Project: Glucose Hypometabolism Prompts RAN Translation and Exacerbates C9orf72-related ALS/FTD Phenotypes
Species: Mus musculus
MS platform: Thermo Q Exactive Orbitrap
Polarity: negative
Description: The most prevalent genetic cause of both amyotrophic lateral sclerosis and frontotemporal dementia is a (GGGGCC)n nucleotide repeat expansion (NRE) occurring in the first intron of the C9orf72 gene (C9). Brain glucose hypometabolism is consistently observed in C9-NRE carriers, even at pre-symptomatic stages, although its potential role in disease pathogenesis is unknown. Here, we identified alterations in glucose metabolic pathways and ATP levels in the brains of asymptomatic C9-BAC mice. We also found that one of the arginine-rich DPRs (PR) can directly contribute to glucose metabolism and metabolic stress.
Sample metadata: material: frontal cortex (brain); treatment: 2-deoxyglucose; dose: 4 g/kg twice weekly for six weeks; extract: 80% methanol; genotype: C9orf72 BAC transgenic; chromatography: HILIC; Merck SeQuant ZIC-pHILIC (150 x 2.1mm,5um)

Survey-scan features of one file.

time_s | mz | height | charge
637 | 225.017 | 6.3e4 | -
637 | 364.984 | 5.0e4 | -
637 | 523.154 | 4.6e4 | -
637 | 295.078 | 4.2e4 | -
637 | 307.102 | 4.2e4 | -
637 | 201.077 | 4.1e4 | -
637 | 128.046 | 3.8e4 | -
637 | 151.026 | 3.2e4 | -
637 | 150.019 | 3.1e4 | -
637 | 213.026 | 3.0e4 | -
637 | 284.267 | 3.0e4 | -
637 | 387.078 | 2.9e4 | -
637 | 391.020 | 2.6e4 | -
639 | 339.063 | 3.3e5 | -
639 | 361.045 | 1.4e5 | -
639 | 190.051 | 6.4e4 | -
639 | 215.046 | 5.6e4 | -
639 | 218.006 | 3.6e4 | -
639 | 119.039 | 3.2e4 | -
639 | 138.056 | 2.9e4 | -
639 | 227.201 | 2.7e4 | -
640 | 429.104 | 3.7e5 | 1
640 | 154.014 | 7.6e4 | -
640 | 356.103 | 7.1e4 | -
640 | 179.063 | 5.5e4 | -
640 | 83.025 | 3.8e4 | -
640 | 401.130 | 3.6e4 | -
641 | 388.013 | 3.1e5 | 1
641 | 104.031 | 4.4e4 | -
641 | 112.015 | 3.5e4 | -
641 | 465.990 | 2.8e4 | -
642 | 272.007 | 2.1e5 | -
642 | 698.078 | 1.6e5 | 1
642 | 451.086 | 1.1e5 | -
642 | 288.909 | 8.2e4 | -
642 | 556.164 | 6.6e4 | -
642 | 309.082 | 4.5e4 | -
644 | 286.912 | 2.4e5 | -
644 | 217.029 | 2.1e5 | -
644 | 116.972 | 2.0e5 | -
644 | 278.051 | 1.9e5 | -
644 | 292.084 | 1.6e5 | -
644 | 275.054 | 1.3e5 | -
644 | 321.130 | 1.2e5 | -
644 | 181.966 | 1.0e5 | -
644 | 181.038 | 9.9e4 | -
644 | 261.076 | 8.1e4 | -
644 | 277.051 | 6.3e4 | -
644 | 274.004 | 6.1e4 | -
644 | 375.069 | 5.9e4 | -
644 | 576.030 | 5.5e4 | -
644 | 312.884 | 5.2e4 | -
644 | 127.999 | 4.6e4 | -
644 | 318.022 | 4.2e4 | -
644 | 300.039 | 4.1e4 | -
644 | 344.075 | 4.0e4 | -
644 | 235.996 | 2.8e4 | -
645 | 209.934 | 3.7e5 | 1
645 | 278.000 | 3.2e5 | -
645 | 244.023 | 2.4e5 | -
645 | 72.009 | 1.7e5 | -
645 | 227.085 | 1.7e5 | -
645 | 250.093 | 1.4e5 | -
645 | 226.978 | 1.0e5 | -
645 | 212.928 | 1.0e5 | -
645 | 330.919 | 9.5e4 | -
645 | 136.891 | 9.2e4 | -
645 | 269.013 | 8.8e4 | -
645 | 161.994 | 8.8e4 | -
645 | 332.059 | 8.6e4 | -
645 | 228.984 | 8.2e4 | -
645 | 229.083 | 6.9e4 | -
645 | 118.969 | 6.2e4 | -
645 | 465.221 | 6.1e4 | -
645 | 285.986 | 6.1e4 | -
645 | 278.068 | 5.9e4 | -
645 | 176.056 | 5.4e4 | -
645 | 132.030 | 4.9e4 | -
645 | 169.098 | 4.6e4 | -
645 | 431.141 | 4.5e4 | -
645 | 332.916 | 4.3e4 | -
645 | 102.028 | 4.1e4 | -
645 | 242.007 | 3.6e4 | -
645 | 117.075 | 3.6e4 | -
645 | 87.045 | 3.5e4 | -
645 | 176.826 | 3.4e4 | -
646 | 275.092 | 3.4e5 | -
646 | 140.012 | 2.8e5 | -
646 | 168.836 | 2.7e5 | -
646 | 210.065 | 2.5e5 | -
646 | 131.082 | 2.3e5 | -
646 | 217.063 | 2.0e5 | -
646 | 539.138 | 1.5e5 | -
646 | 277.088 | 1.1e5 | -
646 | 297.073 | 1.0e5 | -
646 | 152.996 | 9.7e4 | -
646 | 212.062 | 8.9e4 | -
646 | 479.236 | 8.6e4 | -
646 | 246.020 | 8.6e4 | -
646 | 174.829 | 8.5e4 | -
646 | 240.112 | 8.3e4 | -
646 | 142.009 | 7.8e4 | -
646 | 304.048 | 7.6e4 | -
646 | 223.997 | 7.1e4 | -
646 | 314.881 | 5.9e4 | -
646 | 105.032 | 5.9e4 | -
646 | 108.902 | 5.7e4 | -
646 | 299.102 | 5.2e4 | -
646 | 189.077 | 5.2e4 | -
646 | 541.136 | 5.1e4 | -
646 | 177.034 | 4.5e4 | -
646 | 171.077 | 3.8e4 | -
646 | 142.014 | 3.2e4 | -
647 | 132.954 | 3.7e5 | -
647 | 71.014 | 2.9e5 | -
647 | 92.928 | 2.7e5 | -
647 | 122.025 | 2.2e5 | -
647 | 169.834 | 1.7e5 | -
647 | 245.007 | 1.6e5 | -
647 | 94.925 | 1.5e5 | -
647 | 167.836 | 1.3e5 | -
647 | 123.045 | 9.0e4 | -
647 | 127.003 | 8.2e4 | -
647 | 237.124 | 7.7e4 | -
647 | 171.831 | 7.5e4 | -
647 | 125.001 | 6.8e4 | -
647 | 451.122 | 5.4e4 | -
647 | 247.004 | 5.4e4 | -
647 | 131.957 | 4.9e4 | -
647 | 183.006 | 4.6e4 | -
647 | 203.056 | 4.4e4 | -
647 | 346.991 | 4.3e4 | -
647 | 135.895 | 3.3e4 | -
647 | 160.061 | 3.1e4 | -
648 | 146.046 | 3.0e5 | -
648 | 134.895 | 2.8e5 | -
648 | 136.863 | 2.5e5 | -
648 | 390.981 | 1.9e5 | -
648 | 163.025 | 1.8e5 | -
648 | 259.093 | 1.5e5 | -
648 | 313.004 | 1.5e5 | -
648 | 228.981 | 1.5e5 | -
648 | 307.114 | 1.4e5 | -
648 | 83.014 | 1.4e5 | -
648 | 246.057 | 1.2e5 | -
648 | 192.958 | 9.5e4 | -
648 | 208.002 | 7.6e4 | -
648 | 172.025 | 6.9e4 | -
648 | 103.004 | 6.2e4 | -
648 | 214.996 | 6.1e4 | -
648 | 168.914 | 5.7e4 | -
648 | 229.086 | 5.2e4 | -
648 | 248.054 | 5.1e4 | -
648 | 323.091 | 5.0e4 | -
648 | 414.081 | 4.7e4 | -
648 | 298.069 | 3.7e4 | -
649 | 471.070 | 3.3e5 | 1
649 | 586.178 | 2.5e5 | 1
649 | 378.104 | 2.0e5 | -
649 | 561.111 | 2.0e5 | -
649 | 210.033 | 7.7e4 | -
649 | 139.007 | 7.1e4 | -
649 | 688.172 | 6.9e4 | -
649 | 218.030 | 6.1e4 | -
649 | 389.985 | 4.7e4 | -
649 | 132.946 | 4.3e4 | -
651 | 94.990 | 3.6e5 | -
651 | 502.010 | 1.3e5 | -
651 | 520.020 | 9.1e4 | -
651 | 98.974 | 7.3e4 | -
651 | 253.093 | 5.2e4 | -
651 | 243.027 | 5.0e4 | -
651 | 360.087 | 5.0e4 | -
651 | 377.096 | 4.3e4 | -
651 | 99.970 | 4.0e4 | -
651 | 654.177 | 3.6e4 | -
652 | 305.045 | 3.6e5 | -
652 | 753.085 | 1.1e5 | -
652 | 346.230 | 8.2e4 | -
652 | 190.007 | 7.8e4 | -
652 | 207.014 | 7.5e4 | -
652 | 197.808 | 5.1e4 | -
652 | 138.860 | 4.9e4 | -
652 | 155.035 | 4.6e4 | -
652 | 372.051 | 4.1e4 | -
652 | 126.998 | 3.2e4 | -
652 | 130.039 | 3.1e4 | -
653 | 401.057 | 2.5e5 | -
653 | 715.100 | 1.2e5 | 1
653 | 156.912 | 1.2e5 | -
653 | 379.015 | 1.2e5 | -
653 | 158.910 | 7.1e4 | -
653 | 450.029 | 6.2e4 | -
653 | 158.046 | 6.0e4 | -
653 | 399.041 | 4.3e4 | -
653 | 419.068 | 3.0e4 | -
653 | 152.071 | 2.7e4 | -
654 | 404.014 | 3.5e5 | 1
654 | 381.031 | 3.2e5 | -
654 | 556.093 | 2.1e5 | 1
